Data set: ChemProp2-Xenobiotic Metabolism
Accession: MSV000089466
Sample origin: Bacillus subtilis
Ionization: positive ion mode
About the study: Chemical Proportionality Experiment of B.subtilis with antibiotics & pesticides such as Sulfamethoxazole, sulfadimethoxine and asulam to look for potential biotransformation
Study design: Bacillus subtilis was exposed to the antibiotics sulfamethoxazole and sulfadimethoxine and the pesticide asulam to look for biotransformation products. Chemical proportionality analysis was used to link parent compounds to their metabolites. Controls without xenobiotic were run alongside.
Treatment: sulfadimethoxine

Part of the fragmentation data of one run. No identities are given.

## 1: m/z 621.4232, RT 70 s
**Short, up to 10%** 147.1857
**Medium, 10 to 40%** 185.1594
**Tall, over 40%** 74.0971 / 183.1624

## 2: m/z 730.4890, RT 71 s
**Short, up to 10%** 57.0708 / 184.1659 / 292.2278 / 294.2265 / 401.2939 / 403.2921
**Medium, 10 to 40%** 147.1857 / 185.1593
**Tall, over 40%** 74.0971 / 183.1624

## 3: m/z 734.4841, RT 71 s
**Short, up to 10%** 73.8823 / 75.1002 / 184.1652 / 186.1627 / 220.0477 / 220.0705 / 294.2251 / 309.0465 / 343.4265 / 403.2913 / 405.2860
**Medium, 10 to 40%** 147.1858
**Tall, over 40%** 74.0971 / 183.1625 / 185.1594

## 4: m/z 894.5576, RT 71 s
**Short, up to 10%** 184.1660 / 292.2270 / 294.2247 / 387.7787 / 401.3441 / 405.2891 / 536.0026
**Medium, 10 to 40%** 147.1857 / 185.1596 / 401.2948 / 403.2913
**Tall, over 40%** 74.0971 / 183.1624

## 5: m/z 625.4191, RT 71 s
**Short, up to 10%** 75.1003 / 92.9280 / 93.0035 / 168.0769 / 201.8293 / 303.3152
**Medium, 10 to 40%** 147.1858 / 183.1627 / 185.1593
**Tall, over 40%** 74.0971

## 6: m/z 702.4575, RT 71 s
**Short, up to 10%** 187.9131 / 474.9218
**Medium, 10 to 40%** 147.1857 / 185.1597
**Tall, over 40%** 74.0971 / 183.1624

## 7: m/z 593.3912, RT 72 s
**Short, up to 10%** 69.0808 / 69.8929 / 147.1855 / 155.1317 / 224.0129 / 244.9210
**Medium, 10 to 40%** 185.1599
**Tall, over 40%** 74.0971 / 183.1620

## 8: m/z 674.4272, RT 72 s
**Short, up to 10%** 100.9851 / 246.2437
**Medium, 10 to 40%** 147.1853 / 185.1602
**Tall, over 40%** 74.0971 / 183.1622

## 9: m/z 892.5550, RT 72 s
**Short, up to 10%** 125.9013 / 184.1666 / 239.2286 / 268.8740 / 292.2271 / 548.3829
**Medium, 10 to 40%** 147.1855 / 185.1592 / 401.2938 / 403.2922
**Tall, over 40%** 74.0971 / 183.1625

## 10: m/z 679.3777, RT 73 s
**Short, up to 10%** 60.0376 / 126.9147 / 185.1600 / 223.7882 / 243.1176 / 350.1870 / 382.9471 / 615.3133
**Medium, 10 to 40%** 96.0786 / 134.0519 / 183.1617 / 205.1440 / 241.1200
**Tall, over 40%** 74.0971 / 132.0552

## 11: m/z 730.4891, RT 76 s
**Short, up to 10%** 57.0707 / 184.1661 / 217.2301 / 217.2565 / 292.2287 / 294.2254 / 401.2946 / 403.2912
**Medium, 10 to 40%** 147.1857 / 185.1593
**Tall, over 40%** 74.0971 / 183.1624

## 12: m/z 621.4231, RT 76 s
**Short, up to 10%** 57.0707 / 147.1857
**Medium, 10 to 40%** 185.1593
**Tall, over 40%** 74.0971 / 183.1624

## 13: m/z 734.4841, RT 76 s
**Short, up to 10%** 75.1001 / 184.1653 / 292.2260 / 294.2250 / 403.2882 / 405.2907 / 579.6780
**Medium, 10 to 40%** 147.1855
**Tall, over 40%** 74.0971 / 183.1626 / 185.1594

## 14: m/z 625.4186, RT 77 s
**Short, up to 10%** 57.0706 / 75.1002 / 289.1444 / 303.3439 / 541.5005 / 591.8392
**Medium, 10 to 40%** 147.1854 / 183.1625 / 185.1594
**Tall, over 40%** 74.0971

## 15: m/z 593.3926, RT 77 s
**Short, up to 10%** 52.0229 / 147.1856 / 223.9750 / 555.1163
**Medium, 10 to 40%** 185.1591
**Tall, over 40%** 74.0971 / 183.1625

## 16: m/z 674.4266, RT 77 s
**Short, up to 10%** 78.9174 / 122.0069 / 303.3161 / 591.3169
**Medium, 10 to 40%** 147.1862 / 185.1595
**Tall, over 40%** 74.0971 / 183.1624

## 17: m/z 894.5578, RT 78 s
**Short, up to 10%** 67.9376 / 84.8950 / 184.1647 / 292.2273 / 294.2243 / 303.3326 / 405.2882 / 784.4126 / 804.9977
**Medium, 10 to 40%** 147.1857 / 185.1592 / 401.2943 / 403.2919
**Tall, over 40%** 74.0971 / 183.1624

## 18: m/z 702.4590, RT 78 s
**Short, up to 10%** 50.9829 / 292.2290 / 403.2881
**Medium, 10 to 40%** 147.1854 / 185.1596
**Tall, over 40%** 74.0971 / 183.1624

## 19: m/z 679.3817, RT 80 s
**Short, up to 10%** 60.9761 / 66.9705 / 158.1844 / 243.1165 / 350.1841 / 491.7138 / 530.9819
**Medium, 10 to 40%** 134.0523 / 183.1625 / 205.1440 / 241.1214
**Tall, over 40%** 74.0971 / 132.0552

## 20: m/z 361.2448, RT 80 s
**Short, up to 10%** 303.3191 / 333.0532
**Medium, 10 to 40%** 57.0704
**Tall, over 40%** 74.0971

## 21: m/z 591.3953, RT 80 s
**Short, up to 10%** 69.9685 / 173.1501 / 267.2402 / 424.3944 / 517.5812
**Tall, over 40%** 74.0970 / 183.1626

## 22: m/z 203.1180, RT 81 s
**Short, up to 10%** 82.0655 / 86.0606 / 91.0546 / 94.0291 / 106.0654 / 118.0656 / 130.0650 / 132.0797 / 134.0606 / 134.0968 / 157.0764 / 158.0602 / 160.0754 / 175.0866 / 176.0897 / 186.0737 / 186.0914
**Medium, 10 to 40%** 110.0604 / 185.0713
**Tall, over 40%** 185.1074 / 203.1158

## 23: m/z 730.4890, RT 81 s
**Short, up to 10%** 57.0708 / 184.1660 / 219.8383 / 292.2281 / 294.2238 / 401.2939 / 403.2876
**Medium, 10 to 40%** 147.1857 / 185.1595
**Tall, over 40%** 74.0971 / 183.1623

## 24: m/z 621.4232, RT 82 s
**Short, up to 10%** 57.0706 / 147.1857
**Medium, 10 to 40%** 185.1593
**Tall, over 40%** 74.0971 / 183.1624

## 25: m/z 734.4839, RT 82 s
**Short, up to 10%** 57.0707 / 75.1001 / 184.1661 / 186.1623 / 221.8740 / 294.2237 / 403.2905 / 422.3252 / 446.5366 / 490.9888 / 638.5772 / 720.5139
**Medium, 10 to 40%** 147.1854
**Tall, over 40%** 74.0970 / 183.1624 / 185.1594

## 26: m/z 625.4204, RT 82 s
**Short, up to 10%** 57.0706 / 137.1096 / 332.7594 / 483.6965
**Medium, 10 to 40%** 147.1855 / 183.1624 / 185.1594
**Tall, over 40%** 74.0971

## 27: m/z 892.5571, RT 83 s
**Short, up to 10%** 143.9015 / 211.0303 / 211.9227 / 292.2270 / 433.1420
**Medium, 10 to 40%** 147.1855 / 185.1597 / 401.2942 / 403.2908
**Tall, over 40%** 74.0970 / 183.1623

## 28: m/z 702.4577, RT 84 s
**Short, up to 10%** 268.1885 / 303.3140 / 303.3467 / 516.5134 / 563.3958
**Medium, 10 to 40%** 147.1853 / 185.1594
**Tall, over 40%** 74.0970 / 183.1622

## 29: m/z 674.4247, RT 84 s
**Short, up to 10%** 76.0351 / 147.1856 / 154.8790 / 292.2289 / 393.1231 / 532.6332 / 580.1283
**Medium, 10 to 40%** 185.1595
**Tall, over 40%** 74.0971 / 183.1624

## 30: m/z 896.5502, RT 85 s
**Short, up to 10%** 125.8851 / 126.8804 / 292.2290 / 294.2253 / 310.2289 / 391.1144 / 401.2944
**Medium, 10 to 40%** 147.1855 / 403.2888 / 405.2867
**Tall, over 40%** 74.0970 / 183.1623 / 185.1597

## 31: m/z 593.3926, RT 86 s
**Short, up to 10%** 107.9408 / 147.1852 / 203.1585 / 297.0878 / 303.3312
**Medium, 10 to 40%** 185.1597 / 217.7679
**Tall, over 40%** 74.0971 / 183.1624

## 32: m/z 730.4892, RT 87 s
**Short, up to 10%** 57.0707 / 184.1656 / 292.2281 / 294.2249 / 401.2907 / 403.2915
**Medium, 10 to 40%** 147.1857 / 185.1594
**Tall, over 40%** 74.0971 / 183.1624

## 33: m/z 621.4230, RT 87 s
**Short, up to 10%** 57.0707
**Medium, 10 to 40%** 147.1856 / 185.1593
**Tall, over 40%** 74.0971 / 183.1624

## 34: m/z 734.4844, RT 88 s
**Short, up to 10%** 57.0709 / 75.1004 / 183.0887 / 184.1659 / 186.1619 / 217.2296 / 292.2327 / 294.2264 / 296.2207 / 303.3430 / 403.2905 / 405.2876 / 514.1868 / 584.2618 / 647.0661 / 724.9557
**Medium, 10 to 40%** 147.1855
**Tall, over 40%** 74.0971 / 183.1625 / 185.1594

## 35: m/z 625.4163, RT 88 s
**Short, up to 10%** 57.0708 / 75.0950 / 75.1004 / 89.0567 / 147.1861 / 184.1657 / 532.5151
**Medium, 10 to 40%** 183.1623 / 185.1593
**Tall, over 40%** 74.0971

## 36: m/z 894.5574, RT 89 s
**Short, up to 10%** 138.1095 / 149.9551 / 292.2269 / 294.2253 / 405.2901
**Medium, 10 to 40%** 147.1857 / 185.1592 / 401.2937 / 403.2924
**Tall, over 40%** 74.0971 / 183.1624

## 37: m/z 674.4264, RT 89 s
**Short, up to 10%** 57.0335 / 168.1252 / 216.1476 / 278.2862 / 292.2271
**Medium, 10 to 40%** 147.1855 / 185.1594 / 219.2592
**Tall, over 40%** 74.0971 / 183.1625

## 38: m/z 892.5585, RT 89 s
**Short, up to 10%** 128.8256 / 160.1786 / 160.1995 / 218.1648 / 218.1906 / 278.8771 / 292.2274 / 294.2257 / 343.0975 / 344.0741 / 617.4496
**Medium, 10 to 40%** 147.1857 / 185.1594 / 401.2938 / 403.2903
**Tall, over 40%** 74.0971 / 183.1625

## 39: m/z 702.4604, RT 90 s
**Short, up to 10%** 185.1593 / 292.2286 / 513.2551 / 524.6810
**Medium, 10 to 40%** 147.1860
**Tall, over 40%** 74.0971 / 183.1626

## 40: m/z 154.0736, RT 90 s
**Short, up to 10%** 57.0217 / 57.0708 / 71.0691 / 72.9375 / 83.0610 / 84.0325 / 84.0642 / 84.0811 / 94.0656 / 98.0480 / 98.0605 / 98.0966 / 108.0814 / 112.0270 / 112.0763 / 112.0956 / 124.1124 / 125.0712 / 125.1158 / 126.0428 / 126.0789 / 126.0915 / 127.1312 / 136.0756 / 137.0708
**Tall, over 40%** 70.0658 / 154.0738
